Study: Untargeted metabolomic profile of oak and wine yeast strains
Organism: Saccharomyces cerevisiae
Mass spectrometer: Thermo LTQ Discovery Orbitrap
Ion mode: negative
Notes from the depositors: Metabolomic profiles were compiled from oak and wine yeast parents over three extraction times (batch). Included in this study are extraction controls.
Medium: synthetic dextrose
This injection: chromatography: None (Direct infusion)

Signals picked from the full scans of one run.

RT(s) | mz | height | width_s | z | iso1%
16 | 334.925 | 3.2e4 | 2 | - | -
16 | 326.109 | 2.5e4 | 3 | - | -
16 | 79.951 | 2.4e4 | 4 | - | -
16 | 359.119 | 2.4e5 | 8 | - | -
16 | 314.988 | 7.3e4 | 4 | - | -
16 | 352.935 | 7.3e4 | 10 | - | -
16 | 184.002 | 5.6e4 | 11 | - | -
16 | 353.168 | 5.1e4 | 4 | - | -
16 | 270.848 | 5.1e4 | 10 | - | -
17 | 145.062 | 4.1e5 | 15 | - | -
17 | 164.048 | 9.7e4 | 5 | - | -
17 | 158.970 | 9.4e4 | 8 | - | -
17 | 217.012 | 8.1e4 | 9 | - | -
17 | 397.075 | 5.6e4 | 10 | - | -
17 | 376.944 | 4.8e4 | 9 | - | -
17 | 83.014 | 4.5e4 | 2 | - | -
17 | 699.605 | 3.6e4 | 3 | - | -
17 | 337.054 | 3.2e4 | 5 | - | -
17 | 656.219 | 6.2e5 | 5 | - | -
17 | 656.464 | 2.4e5 | 1 | - | -
17 | 164.056 | 1.2e5 | 3 | - | -
17 | 194.947 | 8.1e4 | 9 | - | -
17 | 72.915 | 7.0e4 | 13 | - | -
17 | 72.946 | 5.2e4 | 5 | - | -
17 | 308.795 | 5.2e4 | 8 | - | -
17 | 118.051 | 3.1e4 | 4 | - | -
17 | 309.037 | 2.9e4 | 2 | - | -
18 | 164.104 | 1.3e5 | 2 | - | -
18 | 656.778 | 8.4e4 | 3 | - | -
18 | 72.939 | 7.4e4 | 4 | - | -
18 | 164.115 | 5.3e4 | 2 | - | -
18 | 360.123 | 4.3e4 | 7 | - | -
18 | 183.018 | 4.2e4 | 10 | - | -
18 | 326.604 | 4.0e4 | 3 | - | -
18 | 368.816 | 3.8e4 | 2 | - | -
18 | 655.217 | 3.7e4 | 4 | - | -
18 | 97.030 | 2.6e4 | 6 | - | -
18 | 656.328 | 3.8e5 | 3 | - | -
18 | 164.057 | 9.1e4 | 11 | - | -
18 | 164.091 | 7.9e4 | 15 | - | -
18 | 656.742 | 7.8e4 | 5 | - | -
18 | 72.937 | 7.1e4 | 3 | - | -
18 | 164.121 | 7.0e4 | 4 | - | -
18 | 307.084 | 5.0e4 | 7 | - | -
18 | 309.027 | 4.7e4 | 12 | - | -
19 | 655.818 | 4.3e5 | 3 | - | -
19 | 655.596 | 1.8e5 | 3 | - | -
19 | 366.109 | 1.0e5 | 9 | - | -
19 | 72.877 | 8.2e4 | 3 | - | -
19 | 216.124 | 4.2e4 | 7 | - | -
19 | 196.401 | 3.0e4 | 5 | - | -
19 | 247.063 | 5.6e4 | 7 | - | -
19 | 679.577 | 5.3e4 | 4 | - | -
19 | 81.647 | 2.2e4 | 5 | - | -
20 | 234.872 | 4.0e4 | 2 | - | -
20 | 321.206 | 2.7e4 | 6 | - | -
20 | 656.370 | 3.9e5 | 5 | - | -
20 | 367.105 | 3.7e5 | 8 | 1 | 17
20 | 326.597 | 1.9e5 | 2 | - | -
20 | 164.052 | 1.2e5 | 4 | - | -
20 | 164.097 | 9.6e4 | 6 | - | -
20 | 145.098 | 6.6e4 | 7 | - | -
20 | 272.828 | 5.8e4 | 7 | - | -
20 | 261.002 | 3.2e4 | 3 | - | -
21 | 656.080 | 2.1e5 | 4 | - | -
21 | 326.590 | 2.1e5 | 6 | - | -
21 | 131.083 | 1.2e5 | 15 | - | -
21 | 72.919 | 6.5e4 | 7 | - | -
21 | 187.042 | 3.2e4 | 6 | - | -
21 | 81.648 | 2.3e4 | 3 | - | -
21 | 236.861 | 2.5e5 | 10 | - | -
21 | 157.064 | 1.9e5 | 14 | - | -
21 | 164.138 | 7.5e4 | 4 | - | -
21 | 164.093 | 7.5e4 | 8 | - | -
21 | 72.950 | 6.7e4 | 6 | - | -
21 | 164.156 | 5.7e4 | 4 | - | -
21 | 164.152 | 5.2e4 | 3 | - | -
21 | 190.882 | 4.9e4 | 9 | - | -
21 | 72.957 | 4.2e4 | 5 | - | -
21 | 93.035 | 3.2e4 | 4 | - | -
21 | 234.882 | 3.1e4 | 7 | - | -
21 | 308.198 | 3.0e4 | 2 | - | -
22 | 655.840 | 3.6e5 | 3 | - | -
22 | 159.007 | 1.7e5 | 12 | - | -
22 | 655.640 | 1.3e5 | 4 | - | -
22 | 198.905 | 1.2e5 | 11 | - | -
22 | 163.976 | 9.6e4 | 4 | - | -
22 | 160.949 | 6.8e4 | 13 | - | -
22 | 72.860 | 5.7e4 | 5 | - | -
22 | 72.865 | 5.4e4 | 5 | - | -
22 | 232.929 | 3.7e4 | 5 | - | -
22 | 104.044 | 3.7e4 | 6 | - | -
22 | 656.529 | 2.2e5 | 4 | - | -
22 | 173.104 | 1.7e5 | 15 | - | -
22 | 656.616 | 1.3e5 | 6 | - | -
22 | 656.857 | 1.0e5 | 5 | - | -
22 | 164.131 | 7.3e4 | 5 | - | -
22 | 656.802 | 6.8e4 | 5 | - | -
22 | 195.687 | 6.1e4 | 8 | - | -
22 | 72.944 | 5.4e4 | 9 | - | -
